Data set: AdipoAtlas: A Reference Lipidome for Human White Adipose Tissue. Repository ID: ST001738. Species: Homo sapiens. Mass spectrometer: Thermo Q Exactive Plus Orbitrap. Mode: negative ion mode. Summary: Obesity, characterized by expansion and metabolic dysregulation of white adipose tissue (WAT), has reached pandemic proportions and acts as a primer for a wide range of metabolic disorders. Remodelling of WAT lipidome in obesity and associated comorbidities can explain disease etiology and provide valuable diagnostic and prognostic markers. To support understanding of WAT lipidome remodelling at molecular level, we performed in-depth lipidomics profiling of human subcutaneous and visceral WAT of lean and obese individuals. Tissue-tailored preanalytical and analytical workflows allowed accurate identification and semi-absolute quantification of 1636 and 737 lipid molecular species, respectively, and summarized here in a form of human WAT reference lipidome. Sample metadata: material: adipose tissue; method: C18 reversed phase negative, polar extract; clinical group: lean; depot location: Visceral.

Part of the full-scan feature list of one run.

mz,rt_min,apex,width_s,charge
210.059,24.31,9.8e4,1014,-
181.976,24.33,3.7e4,3,-
160.976,24.35,1.8e5,11,-
594.842,24.39,4.8e4,20,-
537.900,24.40,5.9e4,22,-
808.833,24.42,4.0e4,15,-
714.843,24.44,1.1e5,21,-
648.853,24.45,6.4e4,22,-
854.830,24.45,4.2e4,18,-
636.827,24.46,4.5e4,20,-
928.834,24.47,4.0e4,19,-
792.860,24.48,1.4e5,22,-
187.942,24.48,9.1e4,466,-
860.847,24.48,7.1e4,21,-
265.875,24.48,3.7e4,14,-
656.885,24.48,4.2e5,24,1
724.872,24.48,2.3e5,23,-
646.856,24.48,1.9e5,22,1
589.901,24.48,1.0e5,24,-
605.887,24.48,4.9e4,22,-
850.818,24.48,4.2e4,19,-
570.837,24.48,4.0e4,19,-
160.976,24.49,1.8e5,4,-
708.826,24.49,4.0e4,22,-
716.839,24.49,3.9e4,20,-
263.877,24.50,5.9e4,21,-
740.846,24.51,4.6e4,22,-
181.976,24.51,3.7e4,4,-
511.884,24.51,3.5e4,18,-
782.831,24.52,7.3e4,20,-
556.874,24.52,4.0e4,21,-
578.869,24.53,3.0e5,23,-
580.865,24.53,1.0e5,23,-
672.859,24.53,7.7e4,24,-
502.849,24.53,4.9e4,25,-
590.902,24.53,4.3e4,25,-
662.829,24.54,3.5e4,18,-
181.976,24.55,3.5e4,3,-
718.855,24.56,9.1e4,23,1
634.890,24.56,8.1e4,24,-
205.014,24.57,4.1e4,14,-
160.976,24.58,1.9e5,6,-
786.843,24.58,5.8e4,23,-
640.839,24.58,5.0e4,20,-
500.852,24.59,7.5e4,26,-
568.840,24.59,6.6e4,23,-
702.878,24.59,4.9e4,22,-
598.854,24.59,3.5e4,27,-
181.976,24.67,4.2e4,8,-
138.019,24.73,7.8e4,555,-
205.014,24.73,6.1e4,12,-
139.007,24.77,3.1e5,36,1
160.976,24.80,2.1e5,12,-
160.976,24.85,2.1e5,5,-
205.014,24.85,4.0e4,6,-
228.963,24.86,1.0e5,41,-
160.976,24.94,2.0e5,6,-
792.860,24.95,1.5e5,160,-
181.976,24.95,4.0e4,18,-
162.893,24.96,3.4e4,22,-
376.903,25.00,1.6e5,162,-
134.865,25.01,9.3e5,92,-
390.881,25.01,3.7e4,40,-
181.976,25.07,3.4e4,5,-
918.805,25.09,3.7e4,106,-
160.976,25.12,2.1e5,9,-
181.976,25.15,3.7e4,10,-
510.881,25.17,4.6e5,161,-
104.954,25.21,2.2e5,354,-
134.865,25.22,9.5e5,38,-
526.855,25.23,6.5e4,160,-
160.976,25.30,2.1e5,7,-
367.906,25.31,3.6e4,15,-
114.990,25.35,8.2e4,345,-
160.976,25.39,2.0e5,9,-
181.976,25.39,4.0e4,10,-
725.876,25.44,4.5e4,50,-
117.056,25.44,3.9e4,80,-
112.983,25.45,5.5e4,11,-
181.976,25.46,3.9e4,4,-
181.976,25.50,4.3e4,5,-
160.976,25.52,2.2e5,5,-
646.856,25.53,2.1e5,160,-
716.839,25.53,4.4e4,62,-
160.976,25.57,1.9e5,4,-
420.899,25.62,4.9e4,160,-
230.900,25.65,4.7e4,148,-
205.014,25.66,4.4e4,85,-
134.865,25.67,9.8e5,15,-
139.007,25.69,3.3e5,164,-
181.976,25.70,4.1e4,9,-
496.949,25.71,4.5e4,110,-
512.878,25.72,1.5e5,160,-
662.830,25.72,4.1e4,99,-
360.974,25.73,6.3e4,166,-
160.976,25.75,2.1e5,10,-
570.837,25.78,5.5e4,157,-
134.865,25.79,9.9e5,10,-
134.865,25.83,9.7e5,8,-
428.961,25.87,5.4e4,161,-
160.976,25.88,2.1e5,4,-
249.964,25.88,1.7e5,349,-
318.952,25.88,7.3e4,324,-
186.981,25.88,5.6e4,302,-
134.865,25.91,1.0e6,7,-
160.976,25.93,2.0e5,4,-
636.827,25.93,6.7e4,157,-
374.906,25.94,5.2e5,197,-
568.840,25.94,8.0e4,158,-
157.872,25.98,3.8e4,30,-
673.875,25.98,3.4e4,120,-
500.852,26.00,9.3e4,159,-
648.853,26.00,6.9e4,159,-
704.815,26.00,4.6e4,84,-
172.941,26.02,4.9e4,169,-
307.922,26.02,4.5e4,158,-
444.891,26.03,1.5e5,160,-
401.925,26.04,1.2e5,161,-
134.865,26.05,1.0e6,9,-
298.887,26.06,8.0e4,160,-
624.861,26.07,3.7e4,75,-
134.865,26.08,1.0e6,9,-
308.916,26.08,2.4e5,200,1
181.976,26.14,4.1e4,6,-
134.865,26.14,1.0e6,7,-
160.976,26.16,1.9e5,3,-
594.842,26.17,5.8e4,160,-
134.865,26.19,1.0e6,7,-
228.903,26.20,7.1e4,162,-
121.944,26.21,3.4e4,63,-
160.976,26.22,2.2e5,8,-
134.865,26.26,1.1e6,4,-
134.865,26.30,1.1e6,9,-
638.824,26.32,3.9e4,65,-
590.902,26.37,4.7e4,123,-
511.884,26.37,4.3e4,117,-
432.865,26.38,7.6e4,159,-
292.987,26.38,6.2e4,172,-
181.976,26.38,3.8e4,13,-
160.976,26.39,2.0e5,5,-
160.976,26.43,1.9e5,5,-
488.887,26.43,5.1e4,159,-
134.865,26.44,1.1e6,8,-
160.983,26.50,3.9e4,107,-
170.944,26.52,1.2e5,349,-
112.983,26.52,6.3e4,9,-
265.950,26.53,8.0e4,164,-
579.872,26.54,4.4e4,125,-
160.976,26.55,2.3e5,5,-
134.865,26.60,1.1e6,8,-
469.913,26.61,9.6e4,160,-
121.029,26.61,9.3e4,605,-
323.909,26.61,4.5e4,155,-
160.976,26.62,2.1e5,4,-
469.873,26.62,3.6e4,114,-
134.865,26.65,1.1e6,3,-
160.976,26.69,2.0e5,5,-
134.865,26.72,1.1e6,5,-
578.869,26.72,3.7e5,160,-
502.849,26.72,6.0e4,133,-
386.939,26.72,5.8e4,146,-
366.874,26.72,5.5e4,156,-
205.014,26.77,4.5e4,44,-
134.865,26.78,1.1e6,5,-
181.976,26.78,4.6e4,24,-
238.931,26.81,5.9e5,351,-
134.865,26.82,1.1e6,5,-
160.976,26.83,2.0e5,3,-
333.938,26.84,1.5e5,161,-
119.947,26.85,8.1e4,160,-
112.983,26.85,5.3e4,9,-
157.872,26.85,4.1e4,81,-
181.976,26.85,3.8e4,4,-
134.865,26.88,1.1e6,8,-
160.976,26.91,2.2e5,5,-
454.927,26.91,6.5e4,165,-
364.877,26.96,8.0e4,160,-
574.848,26.96,5.0e4,101,-
443.897,26.96,3.9e4,160,-
102.957,26.97,5.7e5,356,-
160.976,26.99,2.2e5,11,-
438.874,27.00,4.7e4,73,-
112.983,27.01,5.9e4,9,-
174.952,27.01,3.7e4,11,-
134.865,27.04,1.2e6,8,-
158.975,27.04,4.5e5,108,-
197.963,27.07,1.0e5,166,-
231.931,27.08,1.9e5,500,-
101.934,27.08,3.5e4,66,-
434.862,27.10,6.0e4,155,-
306.919,27.12,7.5e5,349,-
296.890,27.12,1.2e5,161,-
134.865,27.13,1.2e6,4,-
442.894,27.13,4.7e5,163,-
157.012,27.13,1.8e5,431,-
504.864,27.13,1.5e5,127,-
580.865,27.13,1.1e5,160,-
537.900,27.13,9.0e4,159,-
556.874,27.13,4.9e4,161,-
181.976,27.13,4.4e4,20,-
